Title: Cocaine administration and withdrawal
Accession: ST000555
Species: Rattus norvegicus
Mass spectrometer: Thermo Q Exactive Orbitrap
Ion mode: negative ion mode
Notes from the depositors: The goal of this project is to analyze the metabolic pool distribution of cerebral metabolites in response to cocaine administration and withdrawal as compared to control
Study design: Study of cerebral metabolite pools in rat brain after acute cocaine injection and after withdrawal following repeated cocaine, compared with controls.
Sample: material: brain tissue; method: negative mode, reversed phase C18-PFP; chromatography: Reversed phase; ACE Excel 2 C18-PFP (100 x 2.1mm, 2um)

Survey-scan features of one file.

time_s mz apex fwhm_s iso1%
329 519.5 1.6e4 4 -
329 369.3 1.2e4 2 -
329 298.5 1.2e4 2 -
329 900.3 3.7e4 3 87
329 427.1 3.0e4 2 -
329 157.2 2.8e4 5 -
329 630.8 1.9e4 6 -
329 291.2 1.9e4 2 -
329 868.7 1.5e4 2 -
329 480.4 1.5e4 2 -
329 685.0 1.4e4 4 -
329 509.6 1.3e4 2 -
329 540.0 1.1e4 2 -
329 399.4 1.0e4 2 -
329 607.7 9.2e3 2 -
329 597.4 8.8e3 3 -
329 715.5 7.2e3 4 -
329 272.4 6.7e3 2 -
330 978.6 3.2e4 6 -
330 911.3 2.4e4 5 -
330 301.4 2.2e4 2 -
330 885.2 2.2e4 3 -
330 958.9 1.7e4 5 -
330 972.4 1.7e4 4 -
330 631.8 1.5e4 3 -
330 773.7 1.3e4 2 -
330 257.4 1.1e4 2 -
330 880.3 9.6e3 2 -
330 982.7 8.4e3 4 -
330 783.7 7.1e3 2 -
330 709.1 6.7e3 3 -
330 836.9 2.2e4 3 37
330 533.6 1.9e4 3 -
330 649.9 1.8e4 3 -
330 707.6 9.6e3 8 -
330 505.5 8.2e3 4 -
330 945.9 6.9e3 4 -
330 770.7 5.6e3 2 -
331 339.4 2.8e4 2 29
331 979.1 2.6e4 4 -
331 796.8 2.0e4 2 -
331 952.5 1.6e4 3 -
331 221.1 1.5e4 2 -
331 556.1 1.1e4 2 -
331 805.2 8.0e3 3 -
331 671.5 7.6e3 3 -
331 776.0 7.4e3 2 -
331 820.5 6.7e3 3 -
331 819.1 6.6e3 3 -
331 906.5 5.6e3 4 -
331 956.8 3.5e4 4 -
331 353.1 2.3e4 2 -
331 926.2 2.2e4 5 -
331 916.6 1.9e4 3 79
331 960.3 1.7e4 4 76
331 327.2 1.3e4 2 -
331 367.4 1.2e4 1 -
331 973.3 9.0e3 2 -
331 998.4 7.3e3 3 -
331 418.3 5.6e3 3 -
331 717.5 2.5e4 3 -
331 964.6 1.5e4 5 -
331 993.1 1.1e4 4 -
331 628.3 9.5e3 2 -
331 352.2 9.0e3 3 -
331 503.2 7.7e3 3 -
331 237.2 7.2e3 3 -
331 380.3 7.1e3 2 -
331 349.4 7.1e3 4 -
331 745.7 5.7e3 3 -
331 949.0 5.4e3 2 -
332 912.3 2.3e4 10 -
332 955.9 1.5e4 4 -
332 830.8 1.4e4 4 -
332 935.4 1.4e4 2 -
332 508.6 1.2e4 2 -
332 953.4 1.0e4 3 -
332 964.9 9.6e3 3 -
332 604.4 8.9e3 2 -
332 829.7 8.8e3 2 -
332 438.3 8.1e3 2 -
332 251.0 7.8e3 4 -
332 933.9 7.6e3 4 -
332 844.8 7.2e3 2 -
332 702.9 6.6e3 4 -
332 823.8 6.4e3 3 -
332 850.3 3.7e4 5 -
332 957.7 2.8e4 6 -
332 898.0 2.7e4 3 67
332 660.7 2.5e4 8 -
332 651.4 2.3e4 2 58
332 382.3 2.1e4 2 -
332 616.2 2.1e4 3 -
332 871.4 2.0e4 4 -
332 883.8 2.0e4 4 -
332 855.5 1.9e4 6 -
332 927.4 1.9e4 4 -
332 691.2 1.6e4 8 -
332 383.3 1.2e4 4 -
332 945.2 1.2e4 3 -
332 372.4 1.1e4 2 -
332 922.2 1.0e4 4 -
332 701.7 7.7e3 2 -
332 796.0 7.6e3 4 -
332 482.4 6.5e3 3 -
332 400.6 5.4e3 2 -
333 838.6 1.4e4 4 -
333 932.4 1.3e4 4 -
333 689.4 1.3e4 2 -
333 314.4 8.8e3 2 -
333 460.5 8.7e3 3 -
333 605.7 6.6e3 2 -
333 524.3 6.4e3 5 -
333 951.5 1.4e4 3 -
333 666.2 1.3e4 3 -
333 597.0 1.2e4 2 -
333 892.3 1.2e4 4 -
333 584.2 7.9e3 3 -
333 998.8 6.6e3 4 -
333 947.0 6.6e3 5 -
333 448.4 6.3e3 8 -
333 352.5 6.2e3 3 -
333 970.8 5.2e3 4 -
334 433.3 2.6e4 2 -
334 599.4 1.3e4 5 -
334 844.4 1.1e4 3 -
334 241.3 1.1e4 5 -
334 439.0 1.0e4 2 -
334 828.5 9.1e3 2 -
334 985.2 7.4e3 2 -
334 394.5 2.6e4 3 -
334 836.5 2.0e4 11 -
334 665.8 1.6e4 3 -
334 730.5 1.2e4 6 -
334 913.4 1.1e4 5 -
334 728.7 1.1e4 3 -
334 87.0 9.5e3 5 -
334 997.4 7.4e3 4 -
334 306.4 7.2e3 2 -
334 334.4 3.8e4 4 -
334 692.4 3.3e4 5 -
334 953.1 2.3e4 3 76
334 113.0 2.1e4 3 -
334 759.0 1.9e4 2 -
334 826.6 1.7e4 3 -
334 749.5 1.7e4 2 -
334 936.3 1.6e4 5 -
334 199.2 1.5e4 4 -
334 782.7 1.5e4 4 -
334 813.0 1.4e4 4 -
334 213.2 1.4e4 6 -
334 706.6 1.3e4 8 -
334 807.7 1.2e4 3 -
334 575.9 8.9e3 2 -
334 151.1 8.3e3 5 -
334 712.6 8.2e3 7 -
334 618.2 7.9e3 6 -
334 653.4 6.5e3 3 -
334 988.2 6.5e3 4 -
335 517.5 3.7e4 5 -
335 942.3 3.0e4 2 -
335 623.1 2.9e4 2 -
335 910.6 2.9e4 2 -
335 859.5 2.6e4 2 -
335 899.6 2.6e4 2 -
335 537.2 2.2e4 2 -
335 581.9 2.2e4 2 -
335 481.4 2.1e4 5 -
335 934.4 2.0e4 2 -
335 184.1 2.0e4 4 -
335 410.3 1.8e4 2 -
335 611.4 1.8e4 3 -
335 837.6 1.8e4 4 -
335 668.0 1.8e4 1 -
335 766.4 1.7e4 3 -
335 314.8 1.7e4 2 -
335 613.8 1.5e4 2 -
335 919.5 1.4e4 3 -
335 583.6 1.4e4 3 -
335 275.3 1.2e4 2 -
335 572.5 1.2e4 4 -
335 748.5 1.0e4 8 -
335 679.4 1.0e4 2 -
335 105.0 8.5e3 3 -
335 716.0 8.3e3 3 -
335 705.7 8.2e3 4 -
335 447.4 3.1e4 3 -
335 864.3 3.1e4 2 44
335 764.5 2.8e4 2 -
335 416.2 2.7e4 2 -
335 692.8 2.3e4 5 33
335 966.0 2.3e4 3 93
335 627.2 2.2e4 4 -
335 761.7 2.1e4 5 -
335 940.2 2.0e4 3 -
335 843.3 1.9e4 2 -
335 419.4 1.8e4 4 -
335 701.6 1.6e4 3 -
335 371.3 1.5e4 3 -
335 158.1 1.2e4 3 -
335 821.6 9.2e3 4 -
335 462.5 7.8e3 4 -
335 127.1 7.5e3 3 -
335 988.7 7.5e3 4 -
335 137.1 6.8e3 6 -
336 664.6 3.2e4 5 69
336 600.6 2.8e4 4 -
336 909.5 2.2e4 5 -
336 914.4 2.0e4 8 -
336 341.0 1.7e4 3 -
336 685.8 1.5e4 3 -
336 464.4 1.2e4 4 -
336 361.4 1.0e4 4 -
336 792.6 9.8e3 2 -
336 996.8 9.0e3 4 -
336 609.4 8.1e3 4 -
336 484.3 7.2e3 4 -
336 655.4 6.2e3 3 -
336 890.8 2.6e4 4 -
336 851.1 2.4e4 2 -
336 853.1 2.2e4 3 -
336 249.3 2.0e4 2 -
336 731.6 1.8e4 4 50
336 980.5 1.7e4 9 -
336 606.8 1.5e4 3 -
336 818.6 1.3e4 7 -
336 402.1 1.2e4 3 -
336 423.5 1.2e4 2 -
336 999.5 1.2e4 3 -
336 883.4 9.9e3 2 -
336 624.0 9.8e3 4 -
336 642.5 9.6e3 3 -
336 787.6 8.0e3 3 -
336 654.7 7.7e3 4 -
336 736.4 5.3e3 8 -
336 854.5 3.5e4 2 -
336 381.4 3.3e4 2 -
336 905.3 3.2e4 3 34
336 834.6 3.1e4 4 -
336 958.3 3.0e4 7 -
336 954.6 3.0e4 3 -
336 366.9 3.0e4 2 -
336 824.5 2.6e4 4 36
336 960.0 2.6e4 6 -
336 337.3 2.6e4 2 -
336 395.7 2.5e4 2 -
336 933.1 2.4e4 3 -
336 773.8 2.4e4 4 -
336 990.9 2.0e4 2 -
336 937.4 1.6e4 2 -
336 675.7 1.5e4 2 54
336 348.4 1.4e4 4 -
336 399.0 1.4e4 2 -
336 752.4 1.4e4 3 -
336 698.4 1.3e4 1 -
336 763.6 1.3e4 4 -
336 373.5 1.2e4 3 -
336 452.3 1.1e4 1 -
336 401.4 1.1e4 6 -
336 263.3 1.0e4 3 -
336 495.3 1.0e4 4 -
336 306.4 1.0e4 3 -
336 231.3 9.7e3 5 -
336 522.3 9.1e3 3 -
336 439.4 8.4e3 3 -
336 785.8 5.6e3 8 -
337 916.1 3.0e4 3 -
337 903.9 2.9e4 4 85
337 945.0 2.9e4 3 -
337 593.1 2.5e4 2 -
337 392.0 2.4e4 3 -
337 678.4 1.8e4 2 -
337 837.2 1.8e4 4 -
337 720.6 1.5e4 3 38
337 801.2 1.4e4 2 -
337 762.6 1.3e4 8 -
337 844.5 1.2e4 2 -
337 189.2 1.1e4 4 -
337 584.6 1.1e4 1 -
337 800.4 8.1e3 2 -
337 181.2 5.8e3 4 -
337 429.3 5.6e3 7 -
337 891.7 3.3e4 2 -
337 353.4 2.8e4 3 -
337 578.1 2.4e4 2 -
337 688.6 2.2e4 3 -
337 592.0 2.1e4 2 -
337 710.5 1.4e4 7 49
337 870.0 1.3e4 6 -
337 682.5 1.3e4 2 -
337 225.2 1.3e4 7 -
337 324.4 1.1e4 3 -
337 769.4 1.0e4 2 -
337 865.6 9.5e3 3 -
337 783.8 8.2e3 4 -
337 919.0 7.4e3 5 -
337 998.5 6.9e3 6 -
337 264.3 5.8e3 10 -
338 938.3 1.5e4 1 -
338 959.4 1.4e4 2 -
338 327.2 9.9e3 6 -
338 699.7 8.9e3 2 -
338 925.0 6.9e3 4 -
338 809.7 2.9e4 3 -
338 897.9 2.6e4 5 -
338 691.6 1.6e4 3 -
338 981.0 1.3e4 5 -
338 987.1 9.3e3 3 -
338 359.4 3.3e4 3 35
338 884.2 3.0e4 21 -
338 917.2 1.8e4 7 -
338 728.7 1.7e4 3 -
338 911.1 1.5e4 5 -
338 827.9 1.3e4 4 -
338 961.4 1.3e4 3 -
338 907.4 1.2e4 2 -
338 993.0 1.1e4 4 97
338 819.3 1.0e4 6 52
338 740.7 8.7e3 2 -
338 387.2 5.7e3 2 -
338 443.3 5.6e3 7 -
339 884.8 3.2e4 2 -
339 257.3 2.5e4 2 -
339 219.2 2.4e4 4 -
339 855.7 1.6e4 5 -
339 954.2 1.5e4 2 -
339 784.5 1.3e4 5 -
339 355.3 1.2e4 3 -
339 455.4 1.2e4 2 -
339 972.6 1.2e4 8 -
339 143.1 1.1e4 7 -
339 977.3 1.1e4 9 -
339 714.6 1.1e4 5 -
339 159.0 8.5e3 5 -
339 220.2 8.5e3 2 -
339 584.8 8.1e3 2 -
339 734.6 7.5e3 9 -
339 571.7 6.0e3 2 -
339 881.3 5.8e3 3 -
339 713.5 5.8e3 3 -
339 551.5 5.4e3 6 -
339 275.3 3.6e4 2 20
339 898.4 2.4e4 9 -
339 942.9 1.5e4 2 -
339 945.3 1.4e4 4 -
339 687.7 1.2e4 5 -
339 289.3 9.7e3 2 -
339 946.9 9.6e3 3 -
339 985.4 8.5e3 3 -
339 937.8 8.1e3 3 -
339 457.4 6.7e3 3 -
339 585.7 6.2e3 4 -
339 745.6 5.5e3 5 -
340 295.4 3.1e4 2 27
340 958.9 2.3e4 3 -
340 407.3 1.1e4 3 -
340 469.3 7.7e3 3 -
340 528.3 7.2e3 2 -
340 618.7 6.0e3 4 -
340 499.1 6.0e3 3 -
340 500.4 5.7e3 6 -
340 538.4 1.2e4 2 -
340 732.7 8.2e3 9 -
340 842.4 6.0e3 4 -
341 931.6 1.6e4 3 -
341 952.5 1.4e4 4 -
341 879.3 9.4e3 6 88
341 556.3 8.4e3 3 -
341 709.5 7.9e3 2 -
341 770.5 7.8e3 5 -
341 974.2 7.6e3 6 -
341 504.5 6.1e3 3 -
341 796.0 3.3e4 6 -
341 979.5 2.4e4 4 -
341 897.2 2.2e4 10 -
341 580.1 1.8e4 2 -
341 955.7 1.7e4 7 -
341 838.6 1.5e4 6 -
341 856.5 1.5e4 7 -
341 623.3 1.5e4 4 -
341 917.8 1.3e4 5 -
341 172.4 1.2e4 2 -
341 984.1 1.0e4 5 -
341 822.4 8.6e3 7 -
341 976.5 5.7e3 3 -
341 752.6 5.6e3 7 -
341 928.5 2.1e4 5 -
341 970.6 1.9e4 4 -
341 927.2 1.5e4 8 -
341 336.4 1.3e4 5 -
341 893.5 1.2e4 8 -
341 966.9 1.1e4 5 -
341 971.9 1.1e4 7 -
341 939.9 1.0e4 4 -
341 676.1 8.2e3 6 -
341 948.3 7.8e3 3 -
341 328.7 7.8e3 3 -
341 379.3 7.3e3 3 -
341 982.9 6.9e3 5 -
341 358.4 6.5e3 2 -
